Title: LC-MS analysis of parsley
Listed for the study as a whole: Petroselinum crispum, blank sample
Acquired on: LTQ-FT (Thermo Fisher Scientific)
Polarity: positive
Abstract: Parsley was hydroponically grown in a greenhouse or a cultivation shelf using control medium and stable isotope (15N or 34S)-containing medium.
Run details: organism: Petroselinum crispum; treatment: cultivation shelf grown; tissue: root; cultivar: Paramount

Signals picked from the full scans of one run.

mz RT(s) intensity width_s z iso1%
552.872 6076 6.1e4 9 - -
260.201 6076 5.4e4 15 - -
371.101 6076 3.2e4 19 - -
667.177 6076 2.8e4 21 1 46
503.335 6080 2.9e4 8 - -
632.443 6080 2.8e4 20 - -
1105.743 6082 3.3e4 17 - -
1016.810 6084 3.8e4 118 - -
635.443 6084 3.7e4 14 1 29
1382.166 6084 3.4e4 22 - -
790.602 6086 3.2e4 10 1 37
1287.174 6088 7.4e4 92 - -
552.873 6088 6.1e4 10 - -
426.301 6088 4.5e4 14 - -
502.611 6088 3.7e4 22 - -
460.306 6088 3.5e4 14 - -
1382.125 6088 3.4e4 18 - -
921.441 6088 3.1e4 48 - -
614.327 6090 7.0e4 22 - -
715.480 6090 5.5e4 14 1 46
406.274 6090 4.2e4 10 - -
401.259 6090 3.9e4 12 - -
614.318 6092 8.0e4 10 - -
552.888 6092 6.3e4 10 - -
502.632 6092 3.9e4 10 - -
716.438 6092 3.3e4 44 - -
336.326 6094 8.7e4 10 - -
639.557 6096 4.7e4 101 1 45
999.783 6096 3.9e4 46 - -
789.826 6100 4.6e4 27 - -
614.307 6101 7.3e4 39 - -
786.480 6101 4.8e4 47 - -
691.091 6103 6.2e4 23 - -
580.328 6103 4.0e4 12 1 39
658.505 6103 2.9e4 10 - -
346.220 6105 4.9e4 10 1 20
424.285 6107 5.5e4 12 - -
409.274 6107 3.9e4 16 1 26
614.290 6109 8.4e4 10 - -
552.862 6109 7.4e4 12 - -
